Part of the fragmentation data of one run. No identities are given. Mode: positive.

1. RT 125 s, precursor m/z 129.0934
Peak m/z;I
129.093;100
111.082;71
110.075;11
100.025;45
88.071;30
85.065;35
83.086;63

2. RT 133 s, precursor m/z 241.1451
Peak m/z;I
241.141;100
223.093;45
207.144;53
205.091;34
193.124;36
169.087;34
167.114;41
159.128;37
155.072;46
153.093;41
139.091;35
137.099;47
135.086;52
95.053;46

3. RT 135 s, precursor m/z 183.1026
Peak m/z;I
183.100;100
165.093;25
155.076;21
155.037;22
141.960;25
137.098;35
133.074;26
126.901;22
125.062;30
123.080;34
123.047;26
115.962;22
99.046;22
95.062;23

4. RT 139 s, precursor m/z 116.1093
Peak m/z;I
116.109;100
112.145;9
97.067;10
88.078;17

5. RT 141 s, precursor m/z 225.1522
Peak m/z;I
208.149;50
207.143;100
207.099;50
189.129;52
181.053;96
165.129;52
155.073;49
149.099;52
143.109;56
141.094;52
140.048;47
112.090;46
99.044;63
85.067;50

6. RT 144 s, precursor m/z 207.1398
Peak m/z;I
207.140;100
194.086;16
191.112;20
189.120;27
177.060;17
171.112;22
160.992;15
160.075;20
153.090;16
152.157;16
149.100;35
137.101;15
123.085;18
119.082;17

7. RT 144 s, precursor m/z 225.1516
Peak m/z;I
209.160;100
208.147;61
207.145;65
207.076;48
191.077;41
167.089;42
165.129;40
151.110;80
149.099;65
123.082;77
121.121;43
105.075;69
97.066;40
96.094;51

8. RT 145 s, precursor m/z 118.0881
Peak m/z;I
118.089;100
113.850;10
100.078;17
97.092;18
95.019;20
93.009;18
90.055;14

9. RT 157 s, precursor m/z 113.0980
Peak m/z;I
113.100;56
96.094;32
95.088;100
95.052;30

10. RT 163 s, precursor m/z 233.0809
Peak m/z;I
233.080;100
217.054;17
200.054;16
197.116;17
197.015;15
184.098;20
179.105;15
167.971;17
166.086;15
156.076;17
155.069;15
125.099;19
109.105;26
99.086;18

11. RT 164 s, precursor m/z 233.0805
Peak m/z;I
233.082;100
231.119;12
224.036;12
215.134;16
215.018;12
212.823;15
209.095;13
197.123;13
181.162;17
160.095;15
158.071;12
143.089;13
121.106;13
97.995;12

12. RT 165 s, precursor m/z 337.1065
Peak m/z;I
337.106;100
320.109;4
283.187;6
261.122;5
259.198;4
243.974;4
209.098;4
185.119;5
181.057;5
137.063;4
126.085;5
125.096;5
110.883;4
95.093;4

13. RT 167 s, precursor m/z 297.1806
Peak m/z;I
297.182;100
295.163;28
281.178;15
279.168;30
279.139;23
278.189;16
261.175;14
250.182;17
237.089;35
212.079;28
211.075;25
149.097;23
139.054;15
127.073;20

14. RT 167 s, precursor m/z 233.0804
Peak m/z;I
233.079;100
231.101;32
217.125;58
198.124;33
194.107;43
181.119;32
179.111;38
179.001;38
174.107;38
169.053;39
161.064;39
160.994;32
159.084;33
104.953;35

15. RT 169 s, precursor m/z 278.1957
Peak m/z;I
278.193;100
257.090;27
243.162;99
239.022;25
194.077;26
192.092;32
191.088;46
161.054;26
151.117;25
143.111;28
128.068;24
125.127;26
117.071;61
95.089;41

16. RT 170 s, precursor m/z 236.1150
Peak m/z;I
219.144;44
218.157;28
215.035;25
205.051;39
193.125;25
189.089;26
183.109;25
179.102;24
173.120;38
168.067;25
159.068;100
155.111;52
125.097;46
99.086;25

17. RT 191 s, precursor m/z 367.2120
Peak m/z;I
367.209;100
365.193;51
365.142;23
349.159;10
333.199;9
307.151;14
289.136;8
263.111;12
249.149;14
223.136;12
181.052;8
179.086;8
121.108;9
121.066;14

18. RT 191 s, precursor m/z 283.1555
Peak m/z;I
283.153;100
265.141;36
253.090;27
250.122;22
222.079;23
183.100;24
177.094;24
151.078;21
127.075;31
122.061;22
121.033;31
109.069;32
105.085;25
99.044;42

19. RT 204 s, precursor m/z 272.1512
Peak m/z;I
256.127;3
255.162;4
255.126;22
253.168;2
200.074;2
189.130;2
179.012;2
169.085;5
150.064;15
149.063;100
135.086;2
129.906;2
105.036;9

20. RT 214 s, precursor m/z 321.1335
Peak m/z;I
321.133;100
305.170;9
303.160;7
288.089;6
285.172;7
265.145;14
261.154;9
257.079;6
249.150;7
226.123;6
205.090;6
171.106;7
159.070;6
125.095;10

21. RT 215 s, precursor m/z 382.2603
Peak m/z;I
382.260;100
365.235;9
365.194;10
308.227;15
305.213;8
290.260;8
290.212;12
184.082;8
183.108;10
166.062;8
134.108;8
133.090;11
124.083;9
123.044;10

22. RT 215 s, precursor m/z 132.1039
Peak m/z;I
132.105;100
116.073;8
90.049;15
87.099;10
86.098;89

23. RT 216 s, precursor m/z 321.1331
Peak m/z;I
321.134;100
319.195;19
305.164;29
287.164;17
269.159;19
254.166;18
203.099;18
197.063;18
194.113;17
177.118;20
159.143;18
157.098;29
110.062;17
107.050;23

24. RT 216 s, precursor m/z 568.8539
Peak m/z;I
567.314;96
567.276;33
551.312;23
359.149;31
287.169;34
221.140;33
189.127;25
184.075;100
177.112;37
175.079;26
141.093;27
133.088;61
104.111;34
89.062;26

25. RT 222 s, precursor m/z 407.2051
Peak m/z;I
407.206;100
405.232;22
391.209;19
389.224;14
374.195;14
373.235;15
306.159;18
251.129;29
245.141;19
233.085;21
229.128;15
227.127;16
155.113;14
133.086;19

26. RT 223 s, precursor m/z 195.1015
Peak m/z;I
195.101;100
187.207;17
177.093;20
163.038;19
162.083;17
151.141;18
151.115;20
139.009;14
133.090;15
124.041;16
123.082;14
121.029;14
107.050;16
93.070;15

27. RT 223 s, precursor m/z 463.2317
Peak m/z;I
461.242;52
445.229;55
425.214;39
410.271;37
409.262;70
349.179;68
307.170;88
283.170;47
234.126;36
233.081;42
189.129;47
183.102;39
143.107;63
107.050;100

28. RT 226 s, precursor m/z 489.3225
Peak m/z;I
489.325;100
487.261;41
487.184;45
471.318;74
451.279;46
441.300;42
267.141;45
233.076;33
227.069;33
171.120;40
167.074;33
161.101;47
143.109;44
125.098;42

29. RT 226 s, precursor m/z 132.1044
Peak m/z;I
132.104;100
86.099;19

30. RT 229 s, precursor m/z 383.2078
Peak m/z;I
383.208;41
381.192;68
381.149;37
367.215;33
349.246;41
349.202;47
331.191;52
233.136;29
220.111;29
173.102;29
165.095;42
139.078;36
125.104;32
99.046;100

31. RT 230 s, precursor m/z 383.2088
Peak m/z;I
383.206;81
381.271;46
381.195;99
381.135;55
365.201;66
349.197;52
347.182;51
331.196;48
243.179;47
227.132;47
209.117;79
183.102;60
167.110;43
99.046;100

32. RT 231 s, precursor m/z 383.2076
Peak m/z;I
383.213;97
381.224;94
381.190;68
367.214;88
351.219;70
349.206;76
347.186;72
321.173;74
263.169;74
209.119;79
169.090;77
164.070;68
111.083;75
99.047;100

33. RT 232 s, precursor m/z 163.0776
Peak m/z;I
163.079;100
149.100;23
146.113;29
136.083;28
131.048;22
109.103;23
105.036;46
97.104;24
96.098;26
89.043;23

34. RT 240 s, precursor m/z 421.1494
Peak m/z;I
421.149;100
419.243;21
403.270;9
401.246;20
385.218;9
369.236;9
355.238;10
269.178;12
261.113;13
208.142;9
180.986;11
125.097;11
105.042;10
99.050;11

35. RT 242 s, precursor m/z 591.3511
Peak m/z;I
280.198;3
279.197;15
278.194;100
234.137;2
233.135;10

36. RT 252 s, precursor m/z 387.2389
Peak m/z;I
387.239;100
385.220;34
369.237;20
353.277;20
351.215;23
245.074;21
227.130;31
189.113;31
183.103;23
171.105;19
155.109;20
125.098;35
111.081;29
97.099;24

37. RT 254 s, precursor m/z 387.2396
Peak m/z;I
387.237;100
371.204;36
369.232;29
368.247;28
367.126;30
352.258;29
277.223;30
259.153;29
233.124;28
195.139;30
189.113;30
169.091;32
125.099;36
99.046;37

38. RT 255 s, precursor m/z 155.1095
Peak m/z;I
155.108;53
143.036;13
138.101;16
137.094;16
137.061;15
124.064;10
110.107;8
109.104;100
105.036;7
99.041;9
98.070;7
95.091;8
95.050;17
93.075;11

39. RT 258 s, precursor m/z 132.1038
Peak m/z;I
132.105;100
87.100;17
86.098;81

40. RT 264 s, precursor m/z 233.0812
Peak m/z;I
233.081;100
219.121;7
218.107;7
218.060;8
217.166;10
217.081;7
215.167;7
209.067;9
191.915;7
178.100;9
160.999;11
151.046;7
145.916;7
99.084;7

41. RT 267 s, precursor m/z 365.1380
Peak m/z;I
365.138;100
363.218;21
363.185;20
349.201;15
348.277;10
347.185;16
334.191;10
329.189;11
279.194;10
245.155;10
181.065;10
173.142;10
161.102;9
100.076;10

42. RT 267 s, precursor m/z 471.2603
Peak m/z;I
471.258;100
469.241;38
455.231;32
453.246;37
297.175;39
283.155;31
261.109;99
245.064;35
233.080;53
213.116;30
207.143;38
181.122;45
99.085;37
99.048;49

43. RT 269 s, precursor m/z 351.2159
Peak m/z;I
351.213;100
349.203;26
335.212;14
312.146;15
293.213;21
243.126;14
212.072;23
175.110;15
151.101;24
151.040;14
140.122;14
123.082;21
121.099;18
119.087;20

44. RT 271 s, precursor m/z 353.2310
Peak m/z;I
353.231;100
351.218;51
351.165;18
339.189;15
336.696;14
295.221;16
253.152;17
235.143;17
233.161;14
231.104;15
199.134;18
179.108;15
178.058;16
108.094;14

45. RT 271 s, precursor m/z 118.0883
Peak m/z;I
118.088;100
92.026;20

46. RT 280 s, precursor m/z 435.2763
Peak m/z;I
435.275;100
433.256;38
417.284;11
416.239;13
415.269;15
399.238;27
397.295;10
267.167;11
245.139;14
227.132;12
207.142;10
159.083;11
139.053;23
125.101;10

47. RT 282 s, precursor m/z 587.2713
Peak m/z;I
585.326;39
585.297;36
571.313;30
553.347;37
553.314;28
531.297;28
527.255;29
429.210;39
287.166;70
245.140;36
227.144;100
209.134;34
185.140;30
169.104;31

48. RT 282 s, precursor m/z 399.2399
Peak m/z;I
399.238;100
383.235;62
379.248;76
365.236;52
363.219;52
308.284;42
227.130;53
211.161;49
171.105;44
133.099;40
109.030;42
100.048;44
99.045;57
85.070;45

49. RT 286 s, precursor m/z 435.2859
Peak m/z;I
435.286;100
433.256;10
433.219;6
417.272;5
417.222;5
323.185;4
319.170;3
279.232;4
249.145;6
228.128;4
178.090;3
139.052;25
125.099;3
121.040;3

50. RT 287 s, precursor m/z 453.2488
Peak m/z;I
453.246;100
451.263;30
435.299;15
435.236;16
433.262;18
415.297;12
345.674;13
269.139;12
253.140;13
227.126;19
211.148;12
153.095;19
123.088;17
95.085;15

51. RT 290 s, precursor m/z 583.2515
Peak m/z;I
581.362;28
581.298;59
451.224;14
435.200;17
407.202;15
338.108;47
337.107;100
335.214;21
289.173;15
274.194;17
269.137;22
267.160;16
227.148;14
209.158;14

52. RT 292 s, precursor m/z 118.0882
Peak m/z;I
118.087;100
102.257;20

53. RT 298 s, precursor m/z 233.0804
Peak m/z;I
233.081;100
228.978;5
209.066;7
201.020;7
193.134;8
162.126;8
161.001;6
153.051;6
151.077;5
137.133;10
129.136;5
119.064;5
117.021;5
95.091;5

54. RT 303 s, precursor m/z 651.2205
Peak m/z;I
649.398;6
649.346;6
631.424;5
445.237;6
427.236;5
415.236;7
397.227;5
338.109;23
337.106;100
335.220;10
335.190;6
227.126;8
173.097;6
171.103;6

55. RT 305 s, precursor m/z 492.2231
Peak m/z;I
476.203;9
475.199;17
399.144;6
342.109;16
341.104;51
265.110;12
211.096;7
207.065;7
193.088;23
193.050;7
150.064;15
149.062;100
117.093;61
105.036;19

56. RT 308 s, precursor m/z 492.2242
Peak m/z;I
475.193;11
341.104;18
265.108;11
237.079;16
221.121;8
193.089;20
164.081;12
163.079;100
150.028;9
149.062;49
149.027;18
117.092;28
105.035;11
89.062;8

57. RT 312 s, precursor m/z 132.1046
Peak m/z;I
132.105;100
130.028;14
115.092;8
101.013;11
97.082;4
97.029;7
91.067;15
87.099;16
86.100;51
85.988;15

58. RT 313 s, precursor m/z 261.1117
Peak m/z;I
261.113;100
254.067;17
244.195;21
240.123;16
234.075;19
227.204;19
192.094;16
189.083;17
181.057;17
137.061;16
135.062;16
120.082;15
99.043;16
93.072;22

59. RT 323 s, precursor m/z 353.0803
Peak m/z;I
353.080;100
351.258;15
351.213;12
336.237;15
333.209;14
301.674;13
279.235;27
275.915;13
245.151;12
224.080;13
193.123;13
177.168;14
149.062;13
129.068;14

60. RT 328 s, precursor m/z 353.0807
Peak m/z;I
353.078;100
319.233;11
318.219;11
311.072;10
279.236;15
263.071;11
242.216;11
218.154;10
209.181;10
206.108;10
195.103;10
160.991;10
103.124;12
99.051;12

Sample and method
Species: Homo sapiens
Mass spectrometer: maXis
Preparation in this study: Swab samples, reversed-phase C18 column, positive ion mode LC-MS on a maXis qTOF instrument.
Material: skin swab, navel
Method: C18 column, positive mode, maXis
Dataset: Surferbiome Morocco
Tags: surferbiome, americangut
MassIVE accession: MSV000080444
